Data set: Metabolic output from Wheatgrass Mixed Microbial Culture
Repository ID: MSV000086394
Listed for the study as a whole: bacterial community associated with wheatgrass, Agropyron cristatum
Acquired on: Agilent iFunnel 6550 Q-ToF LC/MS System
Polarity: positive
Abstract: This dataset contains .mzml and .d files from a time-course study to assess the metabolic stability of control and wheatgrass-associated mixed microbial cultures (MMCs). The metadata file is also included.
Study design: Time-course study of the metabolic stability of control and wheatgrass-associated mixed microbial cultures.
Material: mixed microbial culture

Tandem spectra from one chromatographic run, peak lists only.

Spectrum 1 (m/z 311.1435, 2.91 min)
strong (>30%): 51.9384 56.9649 65.0365 93.9795 120.8817 126.0232 132.9232 143.9050 155.0814 196.0972 205.8348 206.8297 218.8559 236.8797

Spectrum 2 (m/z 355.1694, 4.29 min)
strong (>30%): 84.9598 209.1057
medium (5-30%): 58.0665 102.1243 108.0782 115.0006 159.1131 165.0886 165.8723 173.0561 182.0853 212.8551 219.0917 339.1288

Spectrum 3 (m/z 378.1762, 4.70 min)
strong (>30%): 136.0617
medium (5-30%): 69.0701 84.9601 119.0368 137.0643 148.0607
weak (<5%): 56.9640 70.0739 97.0625 121.0492 122.9891 149.0647 168.8577 178.9037

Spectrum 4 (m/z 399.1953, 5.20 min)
strong (>30%): 77.0066 86.9553 91.0541 102.1286 110.1031 110.9912 121.0512 131.0183 149.0057 165.9744 177.0890 188.8614 195.9265 295.0894

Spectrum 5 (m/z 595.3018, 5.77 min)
strong (>30%): 249.1064 337.1586
medium (5-30%): 177.0879 250.1086 305.1323 338.1601 369.1839
weak (<5%): 94.0460 102.0336 140.0666 261.1029 262.1043 339.1670 353.4147

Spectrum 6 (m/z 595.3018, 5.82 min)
strong (>30%): 337.1577 338.1625
medium (5-30%): 57.0708 100.0135 102.0324 110.0215 113.9636 249.1075 263.1236 297.0230 369.1843 373.0320 425.0145 470.2885

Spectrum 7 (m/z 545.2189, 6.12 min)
strong (>30%): 57.0690 79.0193 96.0770 110.0194 112.0185 131.0690 140.0670 170.0576 183.0635 195.0632 214.1104 269.0988 270.1025 299.1082

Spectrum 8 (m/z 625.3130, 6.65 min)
strong (>30%): 71.0488 194.9691 217.0816 249.1065 261.1062 297.8248 337.1551
medium (5-30%): 94.0465 177.0890 193.1141 207.0960 370.1866 454.7499 455.7279

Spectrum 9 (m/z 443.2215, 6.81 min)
strong (>30%): 177.0863
medium (5-30%): 55.0275 79.0189 84.9570 137.0815 163.0707 165.0840 191.1040 221.1154 227.8900 278.8117 291.0974 349.2446 379.0791

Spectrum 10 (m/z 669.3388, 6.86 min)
strong (>30%): 337.1583
medium (5-30%): 90.0109 90.9729 165.0884 177.0883 195.0979 211.0329 242.0828 249.1063 262.1098 338.1654 381.1825 396.1568 413.2104

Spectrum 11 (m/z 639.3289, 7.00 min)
strong (>30%): 165.0882 177.0877 207.0982 293.1330 337.1589 369.1841
medium (5-30%): 195.0978 249.1061 261.1056 281.1303 310.1466 413.2096 534.2482 639.3284

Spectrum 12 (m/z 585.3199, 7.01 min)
strong (>30%): 165.0881 177.0875
medium (5-30%): 166.0910 178.0903 195.0985 207.0979
weak (<5%): 69.0445 98.0711 148.0605 165.1416 181.1192 208.0998 241.1379 253.1427

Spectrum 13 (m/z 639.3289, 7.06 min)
strong (>30%): 165.0882 177.0892 195.0992 293.1312 337.1578 369.1864
medium (5-30%): 178.0915 207.0973 249.1071 261.1055 281.1327 294.1360 338.1566 639.3354

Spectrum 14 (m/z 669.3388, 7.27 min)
strong (>30%): 165.0883 177.0870 207.0975 249.1066 261.1082 293.1324 337.1580
medium (5-30%): 178.0911 217.0811 305.1329 310.1501 338.1582 367.1685 575.2756

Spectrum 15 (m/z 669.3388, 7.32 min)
strong (>30%): 177.0882 261.1058 293.1324 337.1591
medium (5-30%): 207.0984 217.0802 249.1059 263.1220 283.1509 294.1360 338.1612 369.1845 575.2752 607.3042

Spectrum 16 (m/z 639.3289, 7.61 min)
strong (>30%): 293.1320 337.1588
medium (5-30%): 102.0334 185.0537 217.0796 249.1075 261.1071 262.1103 263.1223 264.1245 294.1377 325.1586 326.1592 338.1614

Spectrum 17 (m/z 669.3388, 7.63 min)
strong (>30%): 293.1347 325.1590 337.1578
medium (5-30%): 217.0801 261.1076 262.1058 279.1169 294.1356 326.1634 338.1584 369.1829
weak (<5%): 249.1064 350.1652 443.2631

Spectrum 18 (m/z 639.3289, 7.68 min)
strong (>30%): 293.1301 337.1580
medium (5-30%): 102.0359 173.1188 177.0869 177.1083 249.1073 261.1040 281.0865 338.1616 339.1664 426.1707 503.2199 518.0872

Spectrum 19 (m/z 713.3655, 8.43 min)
strong (>30%): 337.1583 651.3276
medium (5-30%): 177.0890 207.0975 261.1066 293.1326 338.1623 369.1844 370.1895 381.1844 413.2107 414.2118 652.3312
weak (<5%): 546.2481

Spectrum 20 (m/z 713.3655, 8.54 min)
strong (>30%): 177.0879 337.1597
medium (5-30%): 91.0234 207.0990 239.1249 261.1065 338.1626 339.1676 369.1825 381.1855 413.2051 546.2557 651.3246 652.3268

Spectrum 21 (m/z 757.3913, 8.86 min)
strong (>30%): 337.1586
medium (5-30%): 177.0875 207.0996 208.1006 351.1755 381.1850 383.1992 413.2111 757.3915
weak (<5%): 208.7872 305.1326 338.1620 695.3491 728.3853

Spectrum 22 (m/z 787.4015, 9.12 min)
strong (>30%): 177.0887 207.0975 337.1585 367.1678 787.4015
medium (5-30%): 194.9354 283.1483 368.1660 369.1806 381.1830 383.1984 413.2101 695.3549 725.3670

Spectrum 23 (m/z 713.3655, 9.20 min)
strong (>30%): 337.1589 367.1691
medium (5-30%): 305.1326 338.1606 368.1729 369.1844
weak (<5%): 110.0215 177.0871 207.0984 261.1045 306.1364 339.1601 370.1857 651.3300

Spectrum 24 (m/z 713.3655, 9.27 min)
strong (>30%): 337.1593 367.1692 369.1853
medium (5-30%): 79.0197 84.9090 177.0890 207.0969 283.1538 338.1611 399.1911 451.7596 477.1988 651.3254 652.3278

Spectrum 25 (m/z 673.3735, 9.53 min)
strong (>30%): 177.0882
medium (5-30%): 178.0906 207.0982
weak (<5%): 193.1187 208.1016 253.1402

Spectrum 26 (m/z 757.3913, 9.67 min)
strong (>30%): 177.0875 207.0988 310.1471 337.1588 622.3020
medium (5-30%): 338.1617 369.1845 381.1856 413.2116 590.2741 623.3035 695.3542 696.3593 727.3793

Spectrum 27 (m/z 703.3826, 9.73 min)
strong (>30%): 177.0877 207.0981
medium (5-30%): 178.0907 208.1008
weak (<5%): 193.1192 253.1409 283.1508

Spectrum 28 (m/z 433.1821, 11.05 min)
strong (>30%): 222.9728
medium (5-30%): 209.9641 223.9781 224.9702 240.9848 351.1281 352.1306
weak (<5%): 108.0437 159.0114 236.9873 252.0167 279.0361 287.1672 353.1261

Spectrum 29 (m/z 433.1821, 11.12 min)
strong (>30%): 222.9733
medium (5-30%): 223.9780 237.9969 240.9824 351.1288 352.1330
weak (<5%): 159.0111 209.9653 224.9727 236.9881 265.0188 279.0345 287.1668 353.1252

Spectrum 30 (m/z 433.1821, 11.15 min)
strong (>30%): 222.9734 351.1291
medium (5-30%): 209.9654 223.9773 237.9967 240.9844 352.1333
weak (<5%): 56.9648 93.0575 93.0679 159.0117 173.0266 224.9714 353.1326

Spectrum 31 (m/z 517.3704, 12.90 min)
strong (>30%): 100.0753 517.3695
medium (5-30%): 58.0640 136.9302 349.1833
weak (<5%): 57.0690 81.0689 92.0572 101.0788 102.1289 177.0857 192.9585 214.1104 353.1145

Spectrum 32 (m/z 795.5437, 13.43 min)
strong (>30%): 795.5430

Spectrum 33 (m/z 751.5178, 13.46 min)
strong (>30%): 751.5178
weak (<5%): 569.3140

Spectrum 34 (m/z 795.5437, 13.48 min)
strong (>30%): 795.5434
weak (<5%): 385.1800 613.3354

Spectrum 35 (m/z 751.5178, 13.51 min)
strong (>30%): 751.5172
weak (<5%): 569.3094

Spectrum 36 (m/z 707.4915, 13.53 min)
strong (>30%): 707.4910
weak (<5%): 525.2868

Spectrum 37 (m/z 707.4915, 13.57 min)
strong (>30%): 707.4911
weak (<5%): 525.2856

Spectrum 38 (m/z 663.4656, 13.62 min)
strong (>30%): 663.4652
weak (<5%): 327.0767 383.1391 439.2018 440.2058 481.2605 482.2640 495.2648

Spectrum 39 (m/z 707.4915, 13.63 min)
strong (>30%): 707.4904
weak (<5%): 134.4162 525.2871

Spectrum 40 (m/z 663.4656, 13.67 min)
strong (>30%): 663.4644
weak (<5%): 57.0696 327.0773 383.1402 384.1433 439.2015 440.2058 481.2610 495.2633

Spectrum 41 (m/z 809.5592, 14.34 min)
strong (>30%): 59.0505 102.1281 121.0186 121.0498 124.0401 184.8880 244.1267 286.2051 289.2068 307.6715 413.2675 477.2364 612.9729 613.3372

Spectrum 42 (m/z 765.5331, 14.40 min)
strong (>30%): 765.5325
weak (<5%): 102.1273 569.3111

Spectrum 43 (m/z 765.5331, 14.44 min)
strong (>30%): 765.5327
weak (<5%): 102.1276

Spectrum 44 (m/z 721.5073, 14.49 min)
strong (>30%): 721.5067
weak (<5%): 525.2858

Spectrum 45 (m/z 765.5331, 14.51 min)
strong (>30%): 765.5312
medium (5-30%): 102.1280
weak (<5%): 103.1310 147.0672 177.0892 192.9542 272.1579 320.8746 489.7833 645.6384 721.4384 751.1403

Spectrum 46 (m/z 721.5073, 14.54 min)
strong (>30%): 721.5067
weak (<5%): 525.2858

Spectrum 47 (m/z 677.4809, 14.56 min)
strong (>30%): 677.4800
weak (<5%): 481.2595

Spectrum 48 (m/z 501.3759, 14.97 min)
strong (>30%): 501.3740
medium (5-30%): 57.0683 73.0479 90.9769 253.0870 305.1534
weak (<5%): 55.0171 84.9575 107.0462 170.8898 182.8989 217.0549 316.2130 339.1029

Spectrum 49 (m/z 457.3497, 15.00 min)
strong (>30%): 108.0449 457.3484
medium (5-30%): 64.9768 73.0470 81.0674 92.0492 99.0999 102.1246 109.0480 125.9791 165.0507 174.0172 261.1276 413.3267

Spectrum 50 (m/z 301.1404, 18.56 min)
strong (>30%): 55.0531 91.0527 93.0579 118.0614 120.0796
medium (5-30%): 67.0556 72.0422 80.0490 145.1034 158.0695 158.0947 159.0898 202.0975 282.0260

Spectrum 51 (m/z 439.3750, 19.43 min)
strong (>30%): 57.0684 67.0532 73.0472 76.0285 83.0847 91.0530 107.0844 119.0491 129.0347 184.1067 276.1357 384.9513 408.2144 423.2378

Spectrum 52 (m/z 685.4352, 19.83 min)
strong (>30%): 685.4344
weak (<5%): 102.1278

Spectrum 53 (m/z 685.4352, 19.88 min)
strong (>30%): 685.4343
weak (<5%): 121.0495

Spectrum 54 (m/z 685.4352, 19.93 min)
strong (>30%): 685.4343

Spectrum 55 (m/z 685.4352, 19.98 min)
strong (>30%): 685.4343
weak (<5%): 102.1273

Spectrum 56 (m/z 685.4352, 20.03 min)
strong (>30%): 685.4346
weak (<5%): 59.0313 59.0596 121.0496 185.1295 497.2781
